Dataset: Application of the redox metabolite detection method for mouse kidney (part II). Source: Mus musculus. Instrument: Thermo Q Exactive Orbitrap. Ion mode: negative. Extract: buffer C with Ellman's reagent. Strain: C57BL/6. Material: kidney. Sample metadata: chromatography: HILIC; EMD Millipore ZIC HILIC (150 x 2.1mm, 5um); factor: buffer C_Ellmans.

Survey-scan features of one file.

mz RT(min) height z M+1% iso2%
76.970 9.68 4.8e5 - - -
147.043 9.68 3.7e5 - - -
202.003 9.68 2.9e5 - - -
323.062 9.68 1.7e5 - - -
184.002 9.68 1.7e5 - - -
560.082 9.68 1.4e5 - - -
360.056 9.68 1.4e5 - - -
331.056 9.68 1.2e5 - - -
285.002 9.68 1.1e5 - - -
372.971 9.68 1.0e5 - - -
277.057 9.68 9.8e4 - - -
294.083 9.68 7.0e4 - - -
390.081 9.71 8.8e5 1 12 2
383.084 9.71 8.5e5 1 11 -
307.115 9.71 8.0e5 1 14 -
104.035 9.71 4.8e5 - - -
152.060 9.71 4.0e5 - - -
423.030 9.71 3.5e5 1 14 -
451.087 9.71 3.3e5 1 5 -
183.971 9.71 3.2e5 - - -
366.068 9.71 2.4e5 - - -
186.026 9.71 1.8e5 - - -
361.102 9.71 1.6e5 - - -
103.059 9.71 1.3e5 - - -
201.981 9.71 1.3e5 - - -
740.095 9.71 1.0e5 - - -
522.171 9.71 9.9e4 - - -
627.125 9.71 8.1e4 1 43 -
499.142 9.71 7.7e4 - - -
118.999 9.71 7.0e4 - - -
141.092 9.71 7.0e4 - - -
247.046 9.71 6.8e4 - - -
245.971 9.73 3.7e5 - - -
121.030 9.73 6.3e5 - - -
218.031 9.73 4.7e5 - - -
546.127 9.73 2.7e5 1 18 -
297.912 9.73 2.4e5 1 15 -
218.067 9.73 1.5e5 - - -
435.079 9.73 1.5e5 - - -
229.959 9.73 1.5e5 - - -
279.536 9.73 1.0e5 - - -
319.079 9.73 8.9e4 - - -
313.058 9.73 8.6e4 - - -
98.025 9.73 7.9e4 - - -
275.950 9.73 7.4e4 - - -
232.083 9.73 6.7e4 - - -
557.082 9.73 6.7e4 - - -
429.105 9.76 6.2e5 1 13 -
161.046 9.76 3.0e5 - - -
381.981 9.76 2.5e5 - - -
329.112 9.76 2.4e5 1 21 -
260.089 9.76 1.7e5 - - -
313.974 9.76 1.7e5 1 22 -
199.991 9.76 1.2e5 - - -
252.022 9.76 1.2e5 - - -
247.094 9.76 1.1e5 - - -
341.975 9.76 1.1e5 - - -
318.023 9.76 9.3e4 - - -
185.082 9.76 7.9e4 - - -
261.073 9.76 7.4e4 - - -
252.055 9.76 6.7e4 - - -
307.065 9.76 6.6e4 - - -
78.959 9.78 4.5e5 - - -
116.047 9.78 3.7e5 - - -
301.066 9.78 3.3e5 1 16 -
390.548 9.78 1.5e5 2 46 -
406.076 9.78 1.4e5 - - -
492.025 9.78 1.3e5 2 49 -
155.108 9.78 1.1e5 - - -
74.994 9.78 1.0e5 - - -
351.094 9.78 9.9e4 - - -
283.105 9.78 7.4e4 - - -
335.003 9.78 7.2e4 - - -
321.358 9.78 6.6e4 - - -
236.031 9.81 4.9e5 1 6 -
213.982 9.81 3.6e5 - - -
525.037 9.81 2.9e5 - - -
224.023 9.81 2.2e5 - - -
127.999 9.81 2.2e5 - - -
718.115 9.81 1.4e5 - - -
344.076 9.81 1.2e5 - - -
324.057 9.81 1.1e5 - - -
267.072 9.81 1.1e5 - - -
140.012 9.81 1.1e5 - - -
149.097 9.81 7.8e4 - - -
248.518 9.81 7.8e4 - - -
687.128 9.81 7.8e4 - - -
113.061 9.81 7.7e4 - - -
174.013 9.81 7.0e4 - - -
173.046 9.81 6.5e4 - - -
117.019 9.83 7.5e5 - - -
397.115 9.83 4.3e5 1 10 -
278.529 9.83 3.5e5 - - -
321.024 9.83 2.6e5 - - -
369.069 9.83 2.3e5 - - -
482.540 9.83 1.9e5 - - -
103.999 9.83 1.8e5 - - -
380.048 9.83 1.6e5 - - -
410.099 9.83 1.3e5 - - -
365.557 9.83 1.3e5 - - -
231.955 9.83 1.2e5 - - -
308.062 9.83 1.0e5 - - -
187.988 9.83 9.9e4 - - -
160.025 9.83 8.6e4 - - -
118.041 9.83 8.2e4 - - -
388.066 9.83 7.4e4 - - -
243.481 9.83 6.5e4 - - -
686.125 9.85 2.1e5 - - -
134.047 9.86 5.9e5 - - -
122.985 9.86 4.3e5 - - -
152.012 9.86 2.5e5 - - -
287.050 9.86 2.1e5 - - -
156.030 9.86 1.8e5 - - -
207.956 9.86 1.7e5 - - -
315.096 9.86 1.7e5 - - -
95.962 9.86 1.2e5 - - -
337.079 9.86 9.7e4 - - -
459.045 9.86 9.3e4 - - -
580.048 9.86 8.0e4 - - -
228.205 9.86 7.3e4 - - -
448.028 9.86 7.1e4 - - -
280.036 9.86 6.8e4 - - -
223.134 9.86 6.6e4 - - -
386.063 9.87 4.4e5 - - -
78.959 9.88 6.5e5 - - -
154.012 9.88 5.7e5 - - -
174.088 9.88 3.9e5 - - -
137.041 9.88 3.6e5 - - -
88.040 9.88 3.5e5 - - -
160.062 9.88 3.4e5 - - -
106.996 9.88 3.0e5 - - -
337.042 9.88 3.0e5 - - -
963.093 9.88 2.9e5 1 37 -
114.020 9.88 2.1e5 - - -
191.010 9.88 1.5e5 - - -
250.093 9.88 1.2e5 - - -
560.069 9.88 1.1e5 - - -
392.528 9.88 1.1e5 2 31 -
167.035 9.88 1.1e5 - - -
168.043 9.88 1.0e5 - - -
203.050 9.88 1.0e5 - - -
133.027 9.88 1.0e5 - - -
227.961 9.88 9.9e4 - - -
288.976 9.88 9.9e4 - - -
343.092 9.88 8.9e4 - - -
110.025 9.88 8.5e4 - - -
435.545 9.88 8.3e4 - - -
123.902 9.88 7.8e4 - - -
320.988 9.88 7.4e4 - - -
446.034 9.90 8.6e5 - - -
205.961 9.90 4.3e5 - - -
354.073 9.90 2.9e5 1 16 -
131.083 9.90 2.6e5 - - -
300.049 9.90 2.2e5 - - -
98.490 9.90 1.4e5 - - -
119.050 9.90 9.6e4 - - -
675.072 9.92 1.2e5 1 36 9
346.040 9.92 1.0e5 - - -
426.955 9.93 7.6e5 1 19 10
304.044 9.93 4.0e5 1 9 -
447.037 9.93 1.9e5 - - -
326.026 9.93 1.9e5 - - -
397.130 9.93 1.4e5 - - -
393.049 9.93 1.3e5 1 25 -
284.039 9.93 1.2e5 - - -
248.984 9.93 1.2e5 - - -
266.981 9.93 1.1e5 - - -
143.916 9.93 9.6e4 - - -
387.067 9.93 8.2e4 - - -
226.049 9.93 7.5e4 - - -
287.923 9.93 6.7e4 - - -
578.960 9.95 8.0e5 - - -
343.020 9.95 7.6e5 1 11 6
78.959 9.95 5.8e5 - - -
117.929 9.95 1.9e5 - - -
379.966 9.95 1.6e5 1 27 -
335.976 9.95 1.5e5 - - -
229.029 9.95 1.4e5 - - -
365.002 9.95 1.4e5 - - -
374.086 9.95 1.3e5 - - -
327.681 9.95 1.3e5 - - -
343.125 9.95 1.1e5 - - -
341.026 9.95 7.2e4 - - -
427.026 9.98 8.0e5 - - -
270.932 9.98 5.8e5 1 15 -
192.988 9.98 4.1e5 - - -
290.099 9.98 3.5e5 - - -
504.010 9.98 2.6e5 - - -
579.963 9.98 2.4e5 - - -
385.016 9.98 1.8e5 - - -
241.217 9.98 1.4e5 1 6 -
371.020 9.98 1.3e5 - - -
580.956 9.98 1.2e5 - - -
273.942 9.98 1.2e5 - - -
257.126 9.98 9.5e4 - - -
323.015 9.98 8.8e4 - - -
169.087 9.98 7.4e4 - - -
404.990 9.98 7.4e4 - - -
403.027 9.98 7.4e4 - - -
439.050 9.98 7.0e4 - - -
447.991 10.00 1.2e5 - - -
152.989 10.00 4.8e5 - - -
194.906 10.00 2.7e5 - - -
112.988 10.00 2.4e5 - - -
421.039 10.00 1.7e5 1 6 -
143.071 10.00 1.4e5 - - -
598.037 10.00 1.4e5 - - -
401.027 10.00 1.3e5 - - -
495.042 10.00 1.1e5 - - -
114.934 10.00 1.1e5 - - -
171.066 10.00 1.1e5 - - -
163.062 10.00 9.4e4 - - -
216.135 10.00 9.1e4 - - -
241.145 10.00 7.6e4 - - -
94.993 10.00 7.3e4 - - -
99.045 10.00 6.9e4 - - -
273.038 10.04 6.4e5 - - -
95.980 10.04 4.1e5 - - -
466.002 10.04 3.4e5 1 29 21
184.961 10.04 2.4e5 - - -
465.970 10.04 1.8e5 1 34 -
239.060 10.04 1.0e5 - - -
334.126 10.04 8.8e4 - - -
200.974 10.04 7.9e4 - - -
169.124 10.04 7.9e4 - - -
505.012 10.04 7.6e4 - - -
308.956 10.06 3.1e5 1 15 -
447.959 10.06 1.5e5 1 24 -
288.950 10.06 8.2e4 - - -
73.029 10.08 8.8e5 - - -
182.964 10.08 6.2e5 - - -
261.038 10.08 4.1e5 - - -
211.001 10.08 2.5e5 - - -
191.011 10.08 2.2e5 - - -
448.005 10.08 1.7e5 - - -
345.011 10.08 1.4e5 - - -
246.955 10.08 1.3e5 - - -
337.056 10.08 1.3e5 - - -
229.944 10.08 1.1e5 - - -
162.041 10.08 1.1e5 - - -
422.954 10.08 1.0e5 - - -
355.052 10.08 1.0e5 - - -
365.054 10.08 9.6e4 - - -
107.934 10.08 9.2e4 - - -
341.109 10.08 8.8e4 - - -
272.935 10.08 8.7e4 - - -
250.986 10.08 7.2e4 - - -
268.916 10.08 7.1e4 3 76 -
628.059 10.09 1.6e5 - - -
245.971 10.11 6.6e5 - - -
515.056 10.11 6.0e5 1 22 7
368.009 10.11 3.8e5 1 16 -
426.057 10.11 3.4e5 - - -
385.052 10.11 2.6e5 - - -
148.531 10.11 2.0e5 - - -
210.029 10.11 1.8e5 - - -
280.023 10.11 1.8e5 - - -
129.014 10.11 1.3e5 - - -
166.044 10.11 1.3e5 - - -
247.049 10.11 1.2e5 - - -
640.034 10.11 8.9e4 - - -
185.155 10.11 8.9e4 - - -
227.071 10.11 8.5e4 - - -
241.145 10.11 7.2e4 - - -
236.078 10.11 7.0e4 - - -
461.024 10.11 6.5e4 - - -
353.076 10.13 1.8e5 - - -
390.037 10.15 6.7e5 - - -
203.067 10.15 5.4e5 - - -
428.027 10.15 4.0e5 1 19 -
425.003 10.15 3.8e5 - - -
533.066 10.15 3.0e5 - - -
425.038 10.15 2.5e5 - - -
147.036 10.15 2.3e5 - - -
443.014 10.15 2.2e5 1 22 -
166.054 10.15 1.6e5 - - -
200.950 10.15 1.0e5 - - -
230.022 10.15 9.3e4 - - -
102.028 10.15 7.9e4 - - -
502.980 10.17 7.7e4 1 13 -
379.029 10.18 6.5e5 1 6 -
164.057 10.18 6.5e5 - - -
296.038 10.18 5.3e5 1 16 13
83.014 10.18 5.1e5 - - -
405.029 10.18 4.6e5 1 31 72
343.029 10.18 3.7e5 1 13 -
213.002 10.18 3.1e5 - - -
88.012 10.18 2.2e5 - - -
313.004 10.18 2.0e5 - - -
185.057 10.18 1.9e5 - - -
208.046 10.18 1.6e5 - - -
466.132 10.18 1.4e5 1 21 -
679.131 10.18 1.4e5 - - -
429.059 10.18 1.4e5 - - -
217.016 10.18 1.4e5 - - -
271.105 10.18 1.4e5 - - -
142.999 10.18 1.3e5 - - -
358.994 10.18 1.1e5 - - -
189.052 10.18 9.4e4 - - -
293.013 10.18 9.4e4 - - -
505.031 10.18 9.0e4 - - -
268.086 10.18 8.3e4 - - -
697.141 10.18 7.2e4 - - -
136.033 10.18 7.1e4 - - -
619.040 10.18 6.5e4 1 17 -
168.991 10.22 7.0e5 - - -
423.040 10.22 5.8e5 1 26 -
317.111 10.22 3.7e5 1 15 -
294.994 10.22 3.5e5 - - -
130.999 10.22 3.0e5 - - -
191.027 10.22 1.7e5 - - -
105.936 10.22 1.7e5 - - -
147.035 10.22 1.5e5 - - -
613.143 10.22 1.3e5 1 36 -
280.104 10.22 1.3e5 - - -
293.997 10.22 1.1e5 - - -
98.490 10.22 9.4e4 - - -
171.041 10.22 8.5e4 - - -
301.018 10.22 8.4e4 - - -
637.051 10.22 8.0e4 - - -
417.053 10.22 7.9e4 - - -
119.050 10.22 7.1e4 - - -
306.969 10.24 8.1e4 - - -
441.050 10.26 2.5e5 1 12 -
361.039 10.26 2.2e5 - - -
258.038 10.26 1.9e5 - - -
401.132 10.26 1.2e5 1 21 -
251.017 10.26 1.1e5 - - -
208.018 10.26 1.0e5 - - -
377.014 10.26 9.5e4 - - -
306.940 10.26 9.3e4 - - -
520.991 10.26 7.1e4 - - -
230.055 10.26 6.9e4 - - -
243.028 10.28 1.8e5 - - -
253.050 10.29 6.4e5 1 7 -
281.028 10.29 1.8e5 - - -
246.977 10.29 1.3e5 - - -
366.990 10.29 1.1e5 - - -
372.971 10.29 9.7e4 - - -
242.078 10.29 7.4e4 - - -
421.024 10.29 6.6e4 1 16 -
229.553 10.33 2.1e5 - - -
399.042 10.33 1.8e5 1 24 -
228.997 10.33 1.2e5 - - -
192.973 10.33 1.2e5 - - -
156.943 10.33 1.1e5 - - -
299.038 10.33 9.7e4 - - -
304.989 10.33 8.3e4 - - -
260.089 10.33 7.1e4 - - -
163.062 10.33 7.0e4 - - -
503.162 10.33 6.8e4 - - -
579.061 10.33 6.7e4 - - -
539.067 10.36 2.9e5 1 24 9
557.079 10.36 1.7e5 1 13 -
167.997 10.36 1.5e5 - - -
561.050 10.36 1.3e5 1 22 -
74.994 10.36 9.8e4 - - -
252.994 10.36 9.2e4 - - -
382.551 10.36 6.7e4 - - -
389.986 10.36 6.6e4 - - -
239.017 10.40 7.8e5 1 5 -
133.014 10.40 6.1e5 - - -
173.016 10.40 5.8e5 2 18 -
368.056 10.40 4.5e5 1 22 -
369.022 10.40 4.1e5 1 11 -
390.982 10.40 1.7e5 - - -
122.968 10.40 1.4e5 - - -
239.034 10.40 1.1e5 - - -
267.073 10.40 9.4e4 - - -
695.091 10.40 9.0e4 1 25 -
198.954 10.40 7.8e4 - - -
155.000 10.40 7.6e4 - - -
261.029 10.40 7.6e4 - - -
260.999 10.40 6.9e4 - - -
391.004 10.40 6.6e4 - - -
266.088 10.42 2.6e5 1 3 -
78.959 10.44 3.7e5 - - -
112.988 10.44 1.8e5 - - -
510.042 10.44 7.0e4 - - -
319.115 10.44 6.9e4 - - -
321.047 10.44 6.8e4 - - -
380.048 10.46 9.7e4 - - -
115.004 10.47 6.3e5 - - -
103.004 10.47 2.8e5 - - -
231.028 10.47 2.3e5 - - -
488.059 10.47 1.4e5 - - -
233.078 10.47 1.2e5 - - -
275.125 10.47 1.0e5 - - -
172.025 10.47 9.5e4 - - -
309.046 10.47 9.0e4 - - -
98.025 10.47 8.4e4 - - -
135.045 10.47 7.4e4 - - -
113.061 10.47 7.3e4 - - -
241.012 10.47 7.0e4 - - -
310.979 10.47 6.6e4 - - -
303.013 10.49 1.3e5 - - -
445.017 10.51 4.5e5 1 16 -
259.971 10.51 4.0e5 - - -
281.031 10.51 3.7e5 - - -
161.994 10.51 2.1e5 - - -
